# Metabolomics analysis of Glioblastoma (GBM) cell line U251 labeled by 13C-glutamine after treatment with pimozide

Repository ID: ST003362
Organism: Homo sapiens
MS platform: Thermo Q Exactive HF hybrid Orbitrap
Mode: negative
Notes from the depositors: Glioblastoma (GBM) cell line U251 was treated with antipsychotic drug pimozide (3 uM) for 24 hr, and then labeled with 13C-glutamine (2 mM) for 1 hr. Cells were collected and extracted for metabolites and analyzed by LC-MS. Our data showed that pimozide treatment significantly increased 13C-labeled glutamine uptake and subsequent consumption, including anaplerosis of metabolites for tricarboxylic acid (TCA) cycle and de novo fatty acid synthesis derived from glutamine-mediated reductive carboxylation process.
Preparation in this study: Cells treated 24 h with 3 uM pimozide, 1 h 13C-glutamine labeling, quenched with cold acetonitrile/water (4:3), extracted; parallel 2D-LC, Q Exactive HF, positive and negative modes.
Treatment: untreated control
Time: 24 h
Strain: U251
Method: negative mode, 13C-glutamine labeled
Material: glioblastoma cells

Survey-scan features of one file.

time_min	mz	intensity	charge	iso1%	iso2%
6.95	438.075	2.5e5	-	-	-
6.98	520.909	1.6e6	-	-	-
6.98	588.896	6.9e5	-	-	-
6.98	109.986	4.0e5	-	-	-
6.98	119.017	2.3e5	-	-	-
6.98	182.991	4.1e5	-	-	-
6.98	115.003	3.4e5	-	-	-
6.98	725.917	2.7e5	-	-	-
6.98	187.004	2.3e5	-	-	-
6.99	657.931	2.0e5	-	-	-
6.99	385.938	6.6e5	-	-	-
6.99	453.925	4.0e5	-	-	-
6.99	739.933	2.4e5	-	-	-
6.99	400.955	6.2e5	-	-	-
7.00	363.039	2.1e5	-	-	-
7.00	127.051	1.8e5	-	-	-
7.00	240.685	1.7e5	-	-	-
7.01	176.000	5.2e5	-	-	-
7.01	318.952	5.0e5	-	-	-
7.01	558.002	5.3e5	-	-	-
7.01	349.023	3.1e5	-	-	-
7.01	151.076	2.5e5	-	-	-
7.01	450.058	9.6e5	-	-	-
7.01	281.036	4.0e5	-	-	-
7.01	532.061	3.3e5	-	-	-
7.01	707.993	2.8e5	-	-	-
7.01	323.146	2.8e5	-	-	-
7.01	195.051	3.4e5	-	-	-
7.01	108.012	3.2e5	-	-	-
7.02	213.049	1.3e6	-	-	-
7.02	518.045	9.7e5	-	-	-
7.02	586.034	8.9e5	-	-	-
7.02	572.017	8.9e5	-	-	-
7.02	382.071	7.1e5	-	-	-
7.02	217.062	6.7e5	-	-	-
7.02	668.037	4.3e5	-	-	-
7.02	314.084	3.9e5	-	-	-
7.02	722.008	3.8e5	-	-	-
7.02	685.918	2.0e5	-	-	-
7.02	459.120	2.0e5	-	-	-
7.02	145.062	1.3e6	-	-	-
7.02	490.015	9.8e5	-	-	-
7.02	132.068	9.3e5	-	-	-
7.02	149.075	6.5e5	-	-	-
7.02	654.021	6.2e5	-	-	-
7.02	640.005	5.7e5	-	-	-
7.02	133.052	4.6e5	-	-	-
7.02	600.049	3.6e5	-	-	-
7.02	736.024	3.0e5	-	-	-
7.02	391.133	2.6e5	-	-	-
7.02	285.049	2.8e5	-	-	-
7.02	295.052	2.4e5	-	-	-
7.02	625.989	2.2e5	-	-	-
7.03	417.011	2.1e5	-	-	-
7.04	113.981	8.0e5	-	-	-
7.06	467.941	9.8e5	-	-	-
7.06	713.950	2.2e5	-	-	-
7.07	670.899	6.7e5	-	-	-
7.07	277.995	9.6e5	-	-	-
7.07	195.992	8.8e5	-	-	-
7.07	656.884	2.1e5	-	-	-
7.07	332.967	7.4e5	-	-	-
7.07	718.909	2.1e5	-	-	-
7.07	549.943	8.4e5	-	-	-
7.07	264.980	6.4e5	-	-	-
7.07	482.957	3.9e5	-	-	-
7.07	739.935	2.2e5	-	-	-
7.07	800.912	1.9e5	-	-	-
7.08	617.932	5.2e5	-	-	-
7.08	536.928	1.9e5	-	-	-
7.08	752.905	5.6e5	-	-	-
7.08	603.916	3.0e5	-	-	-
7.08	773.927	2.3e5	-	-	-
7.08	131.046	3.7e5	-	-	-
7.09	245.042	1.1e6	-	-	-
7.09	766.919	6.7e5	-	-	-
7.09	313.030	6.0e5	-	-	-
7.09	522.999	4.8e5	-	-	-
7.09	199.033	4.4e5	-	-	-
7.09	468.941	3.4e5	-	-	-
7.09	381.017	3.1e5	-	-	-
7.09	725.918	2.5e5	-	-	-
7.09	440.997	1.4e6	-	-	-
7.09	684.916	1.3e6	-	-	-
7.09	658.975	8.8e5	-	-	-
7.09	631.947	5.6e5	-	-	-
7.09	699.933	3.1e5	-	-	-
7.09	210.007	2.9e5	-	-	-
7.09	794.951	2.7e5	-	-	-
7.09	278.996	2.6e5	-	-	-
7.09	862.937	2.2e5	-	-	-
7.09	728.923	1.8e5	-	-	-
7.09	646.917	3.9e5	-	-	-
7.09	820.890	2.7e5	-	-	-
7.09	738.887	2.5e5	-	-	-
7.09	705.939	2.4e5	-	-	-
7.09	292.010	2.3e5	-	-	-
7.09	564.960	2.1e5	-	-	-
7.09	142.020	4.1e5	-	-	-
7.10	160.061	1.2e6	-	-	-
7.10	182.043	1.0e6	-	-	-
7.10	726.964	4.7e5	-	-	-
7.10	698.932	1.4e6	-	-	-
7.10	250.030	8.9e5	-	-	-
7.10	590.987	7.9e5	-	-	-
7.10	780.935	5.6e5	-	-	-
7.10	195.051	4.4e5	-	-	-
7.10	632.902	4.3e5	-	-	-
7.10	834.906	3.4e5	-	-	-
7.10	386.005	3.4e5	-	-	-
7.10	691.925	2.7e5	-	-	-
7.10	332.033	2.3e5	-	-	-
7.10	712.948	1.0e6	-	-	-
7.10	373.010	7.6e5	-	-	-
7.10	318.018	5.3e5	-	-	-
7.10	732.925	2.8e5	-	-	-
7.10	400.020	2.7e5	-	-	-
7.10	386.939	2.7e5	-	-	-
7.10	848.923	2.8e5	-	-	-
7.10	228.049	2.3e5	-	-	-
7.11	759.912	2.0e5	-	-	-
7.11	700.889	1.9e5	-	-	-
7.11	714.904	2.2e5	-	-	-
7.11	60.016	2.1e5	-	-	-
7.11	191.019	1.9e5	-	-	-
7.11	550.944	3.0e5	-	-	-
7.11	250.964	6.5e5	-	-	-
7.12	223.020	4.7e5	-	-	-
7.12	455.013	2.3e5	-	-	-
7.13	495.971	8.6e5	1	32	-
7.13	563.959	7.3e5	-	-	-
7.13	645.961	4.3e5	-	-	-
7.13	427.984	7.6e5	1	31	-
7.13	423.044	7.1e5	-	-	-
7.13	469.049	5.4e5	-	-	-
7.13	636.005	5.2e5	-	-	-
7.13	509.985	4.9e5	-	-	-
7.13	713.946	2.9e5	-	-	-
7.13	478.048	6.2e5	-	-	-
7.13	415.077	4.0e5	-	-	-
7.13	554.001	1.2e6	1	9	-
7.13	350.040	1.0e6	1	10	-
7.13	500.030	8.2e5	-	-	-
7.13	568.017	6.8e5	-	-	-
7.13	491.031	5.7e5	-	-	-
7.13	621.989	5.1e5	-	-	-
7.13	577.973	4.9e5	-	-	-
7.13	532.019	4.5e5	-	-	-
7.13	432.043	4.1e5	-	-	-
7.13	412.019	2.4e5	-	-	-
7.13	650.019	2.3e5	-	-	-
7.13	703.991	2.3e5	-	-	-
7.13	614.024	2.2e5	-	-	-
7.14	659.975	2.5e5	-	-	-
7.14	559.018	2.5e5	-	-	-
7.14	240.687	1.9e5	-	-	-
7.14	600.007	2.8e5	-	-	-
7.14	672.991	2.1e5	-	-	-
7.15	591.986	2.4e5	-	-	-
7.15	196.993	2.2e5	-	-	-
7.15	142.012	1.1e6	-	-	-
7.15	156.028	2.8e5	-	-	-
7.15	441.996	3.3e5	-	-	-
7.16	74.025	3.6e5	-	-	-
7.16	739.934	2.0e5	-	-	-
7.17	592.945	2.6e5	-	-	-
7.18	691.924	2.5e5	-	-	-
7.18	442.955	4.2e5	-	-	-
7.18	240.080	4.0e5	-	-	-
7.18	714.904	2.0e5	-	-	-
7.18	732.926	1.9e5	-	-	-
7.19	524.957	2.5e5	-	-	-
7.19	161.046	4.1e5	-	-	-
7.19	700.889	1.7e5	-	-	-
7.20	292.965	3.8e5	-	-	-
7.20	252.947	1.7e5	-	-	-
7.20	227.066	4.5e5	-	-	-
7.21	536.882	2.0e5	-	-	-
7.21	236.978	4.0e5	-	-	-
7.21	374.968	2.7e5	-	-	-
7.21	304.965	1.7e5	-	-	-
7.22	168.991	2.9e5	-	-	-
7.22	196.947	2.3e5	-	-	-
7.23	254.926	1.7e5	-	-	-
7.23	96.969	2.6e5	-	-	-
7.24	512.981	4.2e5	-	-	-
7.24	603.983	2.1e5	-	-	-
7.24	443.971	1.8e5	-	-	-
7.24	444.994	8.0e5	-	-	-
7.24	389.999	5.8e5	-	-	-
7.24	521.979	5.8e5	-	-	-
7.24	387.114	5.5e5	-	-	-
7.24	375.984	5.3e5	-	-	-
7.24	400.020	4.3e5	-	-	-
7.24	541.012	4.1e5	-	-	-
7.24	457.987	3.2e5	-	-	-
7.24	472.002	1.9e5	-	-	-
7.24	676.988	1.9e5	-	-	-
7.24	662.971	1.7e5	-	-	-
7.24	322.013	8.2e5	-	-	-
7.24	535.994	3.8e5	-	-	-
7.24	507.964	3.4e5	-	-	-
7.24	594.983	2.8e5	-	-	-
7.24	589.967	2.4e5	-	-	-
7.25	468.007	3.8e5	-	-	-
7.25	374.999	2.9e5	-	-	-
7.25	404.016	2.9e5	-	-	-
7.25	406.996	2.3e5	-	-	-
7.25	336.029	2.0e5	-	-	-
7.25	457.003	1.7e5	-	-	-
7.25	386.005	1.5e6	-	-	-
7.25	240.010	1.4e6	-	-	-
7.25	307.997	1.1e6	-	-	-
7.25	459.009	1.0e6	-	-	-
7.25	453.992	9.3e5	1	8	-
7.25	439.977	6.8e5	-	-	-
7.25	526.996	5.9e5	-	-	-
7.25	608.999	2.5e5	-	-	-
7.25	474.983	1.9e5	-	-	-
7.25	307.012	7.9e5	1	27	-
7.25	254.025	7.6e5	-	-	-
7.25	473.025	4.5e5	-	-	-
7.25	568.023	3.3e5	-	-	-
7.25	582.039	2.3e5	-	-	-
7.25	333.992	1.9e5	-	-	-
7.25	243.036	1.9e5	-	-	-
7.25	436.043	1.9e5	-	-	-
7.25	650.027	1.9e5	-	-	-
7.25	284.098	3.3e5	-	-	-
7.25	174.027	1.8e5	-	-	-
7.25	155.071	1.7e5	-	-	-
7.26	242.036	2.0e5	-	-	-
7.26	500.036	6.3e5	-	-	-
7.26	74.025	5.9e5	-	-	-
7.26	368.055	3.9e5	-	-	-
7.26	321.028	3.4e5	-	-	-
7.26	505.052	3.4e5	-	-	-
7.26	363.039	3.0e5	-	-	-
7.26	380.035	3.0e5	-	-	-
7.26	391.197	2.8e5	-	-	-
7.26	495.018	2.5e5	-	-	-
7.26	389.015	2.3e5	-	-	-
7.26	321.155	2.1e5	-	-	-
7.26	332.033	2.1e5	-	-	-
7.26	519.068	2.0e5	-	-	-
7.26	344.085	1.9e5	-	-	-
7.26	587.054	1.8e5	-	-	-
7.26	448.022	1.7e5	-	-	-
7.26	255.047	1.6e6	-	-	-
7.26	337.063	1.5e6	1	19	-
7.26	369.078	1.4e6	-	-	-
7.26	250.030	1.4e6	1	6	-
7.26	359.044	1.2e6	1	15	-
7.26	432.048	1.2e6	1	9	-
7.26	257.005	1.0e6	-	-	-
7.26	278.087	9.1e5	-	-	-
7.26	437.065	7.6e5	-	-	-
7.26	300.069	6.1e5	-	-	-
7.26	427.031	5.8e5	-	-	-
7.26	340.072	5.5e5	1	17	-
7.26	345.089	5.5e5	-	-	-
7.26	319.976	5.4e5	-	-	-
7.26	218.047	5.2e5	-	-	-
7.26	295.052	5.1e5	-	-	-
7.26	362.054	4.1e5	-	-	-
7.26	367.071	4.1e5	-	-	-
7.26	395.192	3.7e5	-	-	-
7.26	514.051	3.3e5	-	-	-
7.26	333.155	3.3e5	-	-	-
7.26	379.197	3.0e5	-	-	-
7.26	533.095	2.9e5	-	-	-
7.26	224.989	2.9e5	-	-	-
7.26	538.112	2.7e5	-	-	-
7.26	387.963	2.7e5	-	-	-
7.26	446.064	2.7e5	-	-	-
7.26	154.947	2.6e5	-	-	-
7.26	358.053	2.6e5	-	-	-
7.26	253.040	2.5e5	-	-	-
7.26	560.095	2.5e5	-	-	-
7.26	235.023	2.3e5	-	-	-
7.26	555.078	2.3e5	-	-	-
7.26	469.228	2.3e5	-	-	-
7.26	453.233	2.2e5	-	-	-
7.26	511.113	2.2e5	-	-	-
7.26	387.008	2.0e5	-	-	-
7.26	132.049	1.7e5	-	-	-
7.26	455.951	1.7e5	-	-	-
7.27	228.049	1.6e6	1	7	-
7.27	273.070	7.8e5	-	-	-
7.27	323.107	6.3e5	1	27	-
7.27	318.090	5.8e5	1	15	-
7.27	516.130	2.5e5	-	-	-
7.27	435.059	2.1e5	-	-	-
7.27	401.979	2.1e5	-	-	-
7.27	131.045	6.2e5	-	-	-
7.27	405.038	3.8e5	-	-	-
7.27	189.039	2.7e5	-	-	-
7.27	167.018	2.5e5	-	-	-
7.27	339.008	2.2e5	-	-	-
7.27	221.054	2.0e5	-	-	-
7.27	147.043	1.8e5	-	-	-
7.27	171.038	1.4e6	-	-	-
7.27	251.989	9.8e5	-	-	-
7.27	324.993	6.2e5	-	-	-
7.27	105.066	5.9e5	-	-	-
7.27	238.021	4.9e5	-	-	-
7.27	343.082	3.6e5	-	-	-
7.27	365.065	2.7e5	-	-	-
7.27	152.059	2.5e5	-	-	-
7.27	232.062	2.0e5	-	-	-
7.27	207.049	1.9e5	-	-	-
7.27	385.052	1.6e5	-	-	-
7.27	430.041	1.6e5	-	-	-
7.27	319.021	2.3e5	-	-	-
7.27	230.007	2.0e5	-	-	-
7.27	87.682	1.7e5	-	-	-
7.27	65.354	1.6e5	-	-	-
7.28	407.192	3.1e5	-	-	-
7.28	99.045	1.8e5	-	-	-
7.28	392.980	3.3e5	-	-	-
7.28	465.234	2.2e5	-	-	-
7.28	220.054	2.0e5	-	-	-
7.28	460.967	1.7e5	-	-	-
7.28	481.228	2.0e5	-	-	-
7.29	223.020	1.7e5	-	-	-
7.30	264.980	1.7e5	-	-	-
7.30	360.952	5.8e5	-	-	-
7.30	399.954	2.7e5	1	40	-
7.30	616.929	3.2e5	-	-	-
7.31	452.922	5.8e5	-	-	-
7.31	496.927	4.3e5	-	-	-
7.31	480.953	1.5e6	1	11	3
7.31	400.909	3.4e5	-	-	-
7.31	508.984	3.3e5	-	-	-
7.31	413.969	2.4e5	-	-	-
7.31	602.912	2.2e5	-	-	-
7.31	578.930	1.9e5	-	-	-
7.31	548.940	7.4e5	-	-	-
7.31	414.924	6.5e5	-	-	-
7.31	534.924	5.5e5	-	-	-
7.31	428.940	4.9e5	-	-	-
7.31	292.965	3.2e5	-	-	-
7.31	630.944	3.0e5	-	-	-
7.31	576.972	2.7e5	-	-	-
7.31	196.947	2.7e5	-	-	-
7.31	564.915	2.6e5	-	-	-
7.31	510.942	2.4e5	-	-	-
7.31	520.909	2.0e5	-	-	-
7.31	332.967	1.7e5	-	-	-
7.31	468.896	1.7e5	-	-	-
7.31	466.937	1.5e6	1	11	3
7.31	550.898	2.1e5	-	-	-
7.32	562.956	5.9e5	-	-	-
7.32	482.912	4.2e5	-	-	-
7.32	440.997	2.6e5	-	-	-
7.32	644.960	2.0e5	-	-	-
7.32	374.968	1.8e5	-	-	-
7.33	306.981	1.9e5	-	-	-
7.34	662.101	6.0e5	1	27	-
7.34	238.993	3.8e5	-	-	-
7.34	730.089	3.3e5	1	35	-
7.34	134.047	2.1e5	-	-	-
7.34	442.955	2.0e5	-	-	-
7.34	171.006	9.9e5	-	-	-
7.34	350.023	2.8e5	-	-	-
7.34	104.954	2.2e5	-	-	-
7.35	282.035	7.2e5	1	10	-
7.38	410.031	1.0e6	1	16	-
7.38	302.051	9.9e5	1	14	-
7.38	386.007	1.8e5	-	-	-
7.38	432.013	6.3e5	1	16	-
7.38	364.023	3.5e5	-	-	-
7.38	521.982	2.4e5	-	-	-
7.38	500.000	2.4e5	-	-	-
7.38	358.018	2.0e5	-	-	-
7.38	453.996	1.9e5	-	-	-
7.38	424.047	1.7e5	-	-	-
7.39	229.011	4.4e5	-	-	-
7.39	296.999	1.9e5	-	-	-
7.40	300.048	1.8e5	-	-	-
7.41	236.014	3.2e5	-	-	-
7.42	361.987	2.5e5	-	-	-
7.42	289.986	1.4e6	-	-	-
7.42	91.050	4.5e5	-	-	-
7.42	371.990	4.2e5	-	-	-
7.42	305.960	2.8e5	-	-	-
7.42	308.016	2.6e5	-	-	-
7.42	287.049	2.2e5	-	-	-
7.42	115.003	2.1e5	-	-	-
7.42	158.026	1.7e5	-	-	-
7.42	88.040	5.9e5	-	-	-
7.42	357.974	4.6e5	-	-	-
7.42	218.046	2.7e5	-	-	-
7.42	439.977	2.1e5	-	-	-
7.42	376.003	2.0e5	-	-	-
7.42	135.040	1.4e6	-	-	-
7.42	304.002	5.3e5	1	7	16
7.42	154.012	3.4e5	-	-	-
7.42	291.063	2.7e5	-	-	-
7.42	241.987	2.6e5	-	-	-
